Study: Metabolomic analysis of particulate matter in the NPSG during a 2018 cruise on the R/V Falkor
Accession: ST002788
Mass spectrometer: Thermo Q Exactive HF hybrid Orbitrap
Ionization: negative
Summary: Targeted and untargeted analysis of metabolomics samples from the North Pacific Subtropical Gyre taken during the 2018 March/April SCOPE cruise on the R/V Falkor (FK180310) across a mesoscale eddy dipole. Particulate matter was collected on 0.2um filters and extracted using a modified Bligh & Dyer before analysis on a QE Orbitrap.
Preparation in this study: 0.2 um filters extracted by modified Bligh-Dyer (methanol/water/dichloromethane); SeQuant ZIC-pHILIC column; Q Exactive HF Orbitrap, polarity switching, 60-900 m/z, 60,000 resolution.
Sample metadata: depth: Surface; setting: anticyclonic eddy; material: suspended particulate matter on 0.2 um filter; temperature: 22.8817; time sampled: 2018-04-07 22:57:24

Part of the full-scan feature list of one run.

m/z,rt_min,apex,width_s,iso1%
198.923,3.10,2.5e5,9,-
336.889,3.10,1.9e5,23,-
548.818,3.10,1.2e5,11,-
114.935,3.13,4.3e5,8,-
126.904,3.13,2.0e5,17,-
168.004,3.13,1.1e5,15,-
61.004,3.14,2.3e5,13,-
546.825,3.16,1.7e5,15,-
133.051,3.16,1.7e5,13,-
60.016,3.16,1.3e5,6,-
137.035,3.17,4.3e5,18,-
93.045,3.17,2.1e5,16,-
250.921,3.17,1.9e5,16,-
515.832,3.17,1.7e5,8,-
163.062,3.17,1.3e5,6,-
89.023,3.17,1.2e5,12,-
287.114,3.17,1.2e5,47,-
142.962,3.19,1.5e5,19,-
137.939,3.19,9.5e4,7,-
61.017,3.20,7.3e5,19,-
169.069,3.20,1.4e5,12,-
111.044,3.20,1.4e5,21,-
249.098,3.20,1.3e5,48,-
65.013,3.22,2.1e5,29,-
75.008,3.22,2.0e5,40,-
124.998,3.22,1.3e5,11,-
60.870,3.23,5.8e5,18,-
101.034,3.23,1.3e5,68,-
75.993,3.25,2.0e5,27,-
128.034,3.25,1.3e5,28,-
114.935,3.28,2.9e5,19,-
391.198,3.28,2.1e5,31,-
60.979,3.28,1.9e5,28,-
312.914,3.28,1.6e5,16,-
261.098,3.28,1.2e5,17,-
331.140,3.28,1.2e5,17,-
123.044,3.28,1.1e5,8,-
61.027,3.30,2.6e5,27,-
117.055,3.30,8.8e4,7,-
336.328,3.31,1.6e5,70,-
192.052,3.31,1.0e5,6,-
114.019,3.33,7.5e5,12,-
60.870,3.33,5.6e5,6,-
263.114,3.33,1.7e5,12,-
60.967,3.34,8.0e5,11,-
301.130,3.34,1.0e5,20,-
171.138,3.36,2.1e5,20,-
122.035,3.36,1.2e5,6,-
303.145,3.37,1.5e5,39,-
293.176,3.37,1.2e5,5,-
125.060,3.37,1.0e5,10,-
194.076,3.39,3.0e5,15,-
80.916,3.39,1.7e5,46,-
61.010,3.39,1.4e5,8,-
121.028,3.39,1.2e5,15,-
200.173,3.39,1.1e5,17,-
132.056,3.40,6.2e5,7,-
97.065,3.40,2.7e5,19,-
375.203,3.40,1.6e5,87,-
136.051,3.42,2.1e5,7,-
130.040,3.42,1.8e5,7,-
227.201,3.42,1.4e5,20,-
227.347,3.42,1.4e5,8,-
257.140,3.42,1.3e5,19,-
117.928,3.42,1.3e5,24,-
147.066,3.42,1.2e5,8,-
78.918,3.42,1.1e5,13,-
61.009,3.44,1.9e5,40,-
168.004,3.44,1.8e5,7,-
213.073,3.44,1.0e5,17,-
118.040,3.45,2.1e5,7,-
189.113,3.45,1.1e5,15,-
229.108,3.47,1.8e5,67,-
227.092,3.47,1.2e5,21,-
199.133,3.47,1.1e5,19,-
110.035,3.48,2.0e5,7,-
548.818,3.48,1.1e5,7,-
495.835,3.48,1.1e5,10,-
138.034,3.50,1.5e5,11,-
169.050,3.50,8.6e4,5,-
182.955,3.51,1.6e5,43,-
137.940,3.51,1.4e5,11,-
373.187,3.51,1.3e5,14,-
127.075,3.51,9.3e4,13,-
271.075,3.54,2.5e5,16,-
157.086,3.54,1.2e5,34,-
61.027,3.56,2.6e5,5,-
311.169,3.56,1.4e5,33,-
283.907,3.56,1.3e5,8,-
121.028,3.56,1.2e5,27,-
83.049,3.56,1.0e5,11,-
134.046,3.57,7.1e5,26,-
293.057,3.57,2.4e5,17,-
333.049,3.57,1.4e5,19,-
409.867,3.57,1.4e5,34,-
60.016,3.57,1.3e5,8,-
124.001,3.57,1.2e5,59,-
124.998,3.57,1.1e5,13,-
101.023,3.59,1.4e5,32,-
363.167,3.59,1.2e5,5,-
89.023,3.60,1.1e5,20,-
60.967,3.62,5.9e5,4,-
61.027,3.62,2.7e5,23,-
204.913,3.62,1.7e5,110,-
217.072,3.62,1.5e5,9,-
263.114,3.62,1.5e5,18,-
125.035,3.62,9.4e4,6,-
60.870,3.63,5.5e5,16,-
110.975,3.63,2.5e5,13,-
117.055,3.63,1.5e5,33,-
147.066,3.63,1.3e5,8,-
107.024,3.63,1.3e5,24,-
227.201,3.63,1.2e5,14,-
349.187,3.63,1.0e5,8,-
169.086,3.63,9.5e4,11,-
186.078,3.65,1.9e5,11,-
227.346,3.66,1.9e5,15,-
329.161,3.66,1.7e5,10,-
128.034,3.68,1.2e5,9,-
245.139,3.68,1.1e5,17,-
100.039,3.68,9.3e4,7,-
114.935,3.70,2.7e5,9,-
171.067,3.70,2.3e5,8,-
131.035,3.70,2.1e5,8,-
146.071,3.70,1.2e5,9,-
331.177,3.73,1.6e5,15,-
227.092,3.73,1.1e5,12,-
260.122,3.73,8.6e4,7,-
60.957,3.74,3.1e5,59,-
60.974,3.74,1.7e5,19,-
60.975,3.76,1.6e5,11,-
389.871,3.76,1.3e5,24,-
299.150,3.76,1.1e5,14,-
83.049,3.76,1.1e5,6,-
114.935,3.77,3.5e5,6,-
82.029,3.79,4.8e5,4,-
65.997,3.79,4.1e5,6,-
82.040,3.79,3.8e5,7,-
138.066,3.79,3.0e5,8,-
111.055,3.79,2.6e5,9,-
99.019,3.79,1.8e5,7,-
173.082,3.79,1.6e5,58,-
200.173,3.79,1.2e5,12,-
96.008,3.79,1.1e5,6,-
141.965,3.79,1.0e5,10,-
96.056,3.79,9.9e4,9,-
100.039,3.80,1.4e5,9,-
80.916,3.80,1.2e5,20,-
139.076,3.80,9.6e4,12,-
243.087,3.82,1.3e5,49,-
352.895,3.83,1.9e5,62,-
162.067,3.83,1.7e5,10,-
286.923,3.83,1.5e5,13,-
283.907,3.83,1.1e5,13,-
312.914,3.83,1.0e5,6,-
193.066,3.85,1.2e5,11,-
169.086,3.85,1.2e5,6,-
275.150,3.87,1.4e5,22,-
137.044,3.87,1.2e5,16,-
154.946,3.87,9.8e4,6,-
271.119,3.88,2.1e5,31,-
495.835,3.88,1.1e5,7,-
82.953,3.90,2.2e5,13,-
115.039,3.90,2.1e5,52,-
356.885,3.90,2.0e5,7,-
181.958,3.90,1.7e5,9,-
157.015,3.91,9.4e4,8,-
60.869,3.93,6.0e5,9,-
339.904,3.93,5.7e5,68,-
560.876,3.93,2.0e5,14,-
261.098,3.93,1.1e5,12,-
114.935,3.94,7.0e5,11,-
60.967,3.94,5.8e5,19,-
61.017,3.96,2.3e5,5,-
311.169,3.96,1.8e5,31,-
83.049,3.96,1.3e5,20,-
93.000,3.97,5.5e5,9,-
250.921,3.97,1.3e5,9,-
225.113,3.97,1.3e5,6,-
213.149,3.99,4.3e5,245,-
135.970,3.99,4.1e5,67,-
303.903,3.99,2.0e5,5,-
75.993,3.99,1.7e5,33,-
261.135,3.99,1.3e5,8,-
199.134,3.99,1.2e5,10,-
272.922,3.99,1.2e5,6,-
325.185,3.99,1.1e5,9,-
189.113,3.99,9.4e4,6,-
82.040,4.00,6.4e5,4,-
68.013,4.00,5.8e5,5,-
92.024,4.00,5.7e5,4,-
82.029,4.00,5.5e5,4,-
65.997,4.00,5.0e5,6,-
86.024,4.00,4.6e5,5,-
81.045,4.00,4.5e5,5,-
105.045,4.00,4.2e5,5,-
150.066,4.00,4.2e5,5,-
148.051,4.00,4.0e5,5,-
107.024,4.00,3.7e5,4,-
111.055,4.00,3.6e5,7,-
123.055,4.00,3.6e5,5,-
136.051,4.00,3.2e5,5,-
133.051,4.00,3.1e5,4,-
163.062,4.00,2.8e5,12,-
186.078,4.00,2.8e5,4,-
124.051,4.00,2.8e5,5,-
108.019,4.00,2.6e5,3,-
110.035,4.00,2.3e5,4,-
95.024,4.00,2.3e5,22,-
111.019,4.00,2.0e5,7,-
134.071,4.00,1.9e5,7,-
97.040,4.00,1.9e5,4,-
99.019,4.00,1.8e5,8,-
93.008,4.00,1.6e5,8,-
144.056,4.00,1.5e5,9,-
293.176,4.00,1.5e5,37,-
247.119,4.00,1.1e5,13,-
60.870,4.02,5.8e5,8,-
116.933,4.02,3.6e5,53,-
315.145,4.02,1.8e5,42,-
124.998,4.02,1.3e5,35,-
227.201,4.02,1.2e5,12,-
114.935,4.03,6.3e5,13,-
123.901,4.03,1.4e5,62,-
515.832,4.03,1.2e5,7,-
122.060,4.03,1.0e5,7,-
182.955,4.03,9.3e4,7,-
215.074,4.03,8.8e4,9,-
60.957,4.05,2.1e5,7,-
61.027,4.06,2.1e5,12,-
215.165,4.06,1.1e5,11,-
89.023,4.06,9.3e4,9,-
193.066,4.06,8.9e4,7,-
180.093,4.08,2.2e5,15,-
345.156,4.08,9.8e4,21,-
178.080,4.10,1.3e5,14,-
331.177,4.11,1.3e5,40,-
301.166,4.11,1.3e5,6,-
373.187,4.11,1.1e5,6,-
244.906,4.11,1.1e5,12,-
61.036,4.13,2.8e5,88,-
61.008,4.13,1.4e5,14,-
245.139,4.13,1.3e5,21,-
128.034,4.13,1.1e5,10,-
229.144,4.14,1.6e5,79,-
136.076,4.16,2.3e5,30,-
227.342,4.16,2.1e5,93,-
60.974,4.16,2.1e5,37,-
213.073,4.16,1.0e5,19,-
121.028,4.16,9.1e4,18,-
113.060,4.17,1.9e5,131,-
145.051,4.19,8.0e5,5,-
60.967,4.19,7.4e5,7,-
65.013,4.19,6.1e5,7,-
121.051,4.19,5.4e5,5,-
105.045,4.19,4.9e5,6,-
150.066,4.19,4.8e5,5,-
171.067,4.19,4.7e5,5,-
148.051,4.19,4.5e5,4,-
136.051,4.19,4.3e5,5,-
123.055,4.19,4.3e5,5,-
120.056,4.19,4.3e5,6,-
131.035,4.19,4.3e5,5,-
130.040,4.19,4.2e5,12,-
157.051,4.19,4.1e5,5,-
133.051,4.19,3.8e5,5,-
118.040,4.19,3.2e5,7,-
175.061,4.19,3.0e5,5,-
189.077,4.19,2.6e5,5,-
122.035,4.19,2.5e5,16,-
173.082,4.19,2.3e5,13,-
147.066,4.19,2.1e5,11,-
198.078,4.19,2.0e5,7,-
144.056,4.19,1.8e5,14,-
114.019,4.19,1.6e5,22,-
125.035,4.19,1.4e5,6,-
60.974,4.19,1.4e5,18,-
301.129,4.19,1.0e5,13,-
133.040,4.19,9.5e4,8,-
162.067,4.20,2.7e5,7,-
110.035,4.20,2.4e5,8,-
138.066,4.20,2.3e5,10,-
117.055,4.20,1.3e5,10,-
237.124,4.22,3.1e5,231,-
305.124,4.22,1.4e5,21,-
389.871,4.22,1.3e5,7,-
78.918,4.22,1.1e5,8,-
114.935,4.23,5.9e5,5,-
560.876,4.23,1.7e5,50,-
164.071,4.23,1.6e5,24,-
60.870,4.25,5.9e5,7,-
142.962,4.25,1.4e5,17,-
217.072,4.27,1.4e5,20,-
111.019,4.28,1.9e5,18,-
329.161,4.28,1.2e5,20,-
319.140,4.28,9.4e4,7,-
60.870,4.30,4.3e5,5,-
317.161,4.30,3.1e5,36,-
80.916,4.30,1.4e5,21,-
114.935,4.31,5.5e5,9,-
61.027,4.31,2.7e5,51,-
227.339,4.31,1.7e5,7,-
181.958,4.31,9.2e4,15,-
182.955,4.33,1.3e5,6,-
169.086,4.33,1.2e5,13,-
60.979,4.33,1.1e5,7,-
60.957,4.34,2.6e5,29,-
287.114,4.34,1.3e5,46,-
515.832,4.34,1.1e5,12,-
119.034,4.36,1.6e5,17,-
301.166,4.36,1.2e5,17,-
245.139,4.36,1.1e5,7,-
257.103,4.37,1.8e5,26,-
299.150,4.37,1.2e5,18,-
247.119,4.37,1.1e5,21,-
101.034,4.39,1.5e5,36,-
117.055,4.39,1.3e5,6,-
405.213,4.39,9.4e4,8,-
145.051,4.40,8.0e5,5,-
249.977,4.40,7.5e5,376,-
92.024,4.40,6.8e5,8,-
105.045,4.40,6.1e5,6,-
65.013,4.40,5.6e5,5,-
68.013,4.40,5.0e5,5,-
121.051,4.40,5.0e5,5,-
134.035,4.40,4.8e5,6,-
120.056,4.40,4.8e5,4,-
150.066,4.40,4.7e5,5,-
163.062,4.40,4.3e5,6,-
171.067,4.40,4.3e5,4,-
133.051,4.40,4.2e5,4,-
136.051,4.40,3.9e5,5,-
131.035,4.40,3.8e5,11,-
118.040,4.40,3.8e5,7,-
138.066,4.40,3.7e5,5,-
111.055,4.40,3.7e5,5,-
124.051,4.40,3.4e5,5,-
186.078,4.40,2.9e5,15,-
101.023,4.40,1.4e5,31,-
257.140,4.40,1.4e5,53,-
100.039,4.40,1.4e5,11,-
127.075,4.40,1.4e5,10,-
191.093,4.40,1.2e5,8,-
154.086,4.40,1.1e5,17,-
310.878,4.40,1.1e5,9,-
172.121,4.40,9.4e4,5,-
256.236,4.42,2.4e5,105,-
155.070,4.42,2.3e5,224,-
198.078,4.42,1.3e5,13,-
303.903,4.43,1.6e5,22,-
128.034,4.43,1.3e5,16,-
301.130,4.43,1.2e5,7,-
352.895,4.45,1.2e5,16,-
157.086,4.46,1.1e5,14,-
60.870,4.48,5.0e5,11,-
418.867,4.49,1.5e5,29,-
409.867,4.49,1.5e5,17,-
231.123,4.49,9.2e4,11,-
284.268,4.51,2.7e5,44,-
378.874,4.51,9.6e4,12,-
82.040,4.52,6.7e5,5,-
65.997,4.52,6.4e5,5,-
68.013,4.52,5.9e5,6,-
92.024,4.52,5.7e5,4,-
136.051,4.52,5.4e5,6,-
81.045,4.52,4.9e5,5,-
86.024,4.52,4.8e5,5,-
121.051,4.52,4.3e5,9,-
123.055,4.52,4.3e5,7,-
124.051,4.52,3.1e5,7,-
146.071,4.52,1.7e5,6,-
315.145,4.52,1.6e5,41,-
243.088,4.52,9.2e4,10,-
82.029,4.54,5.0e5,5,-
60.974,4.54,1.8e5,10,-
96.056,4.54,1.5e5,11,-
278.133,4.54,1.4e5,22,-
97.040,4.54,1.4e5,5,-
299.150,4.54,9.8e4,11,-
99.044,4.56,3.4e5,74,-
373.187,4.56,1.4e5,13,-
336.889,4.56,1.4e5,36,-
60.978,4.56,1.2e5,17,-
200.173,4.56,1.0e5,19,-
83.049,4.57,1.2e5,38,-
127.075,4.57,9.7e4,11,-
187.061,4.60,1.7e5,29,-
227.092,4.60,1.1e5,12,-
61.017,4.62,7.9e5,5,-
60.967,4.62,7.0e5,8,-
146.965,4.62,5.9e5,13,-
61.009,4.62,1.8e5,49,-
389.871,4.62,1.6e5,15,-
199.097,4.62,1.3e5,43,-
153.091,4.62,9.6e4,6,-
111.044,4.62,9.0e4,13,-
103.039,4.63,1.8e5,35,-
141.965,4.63,1.2e5,20,-
213.073,4.65,1.2e5,9,-
325.185,4.65,1.1e5,9,-
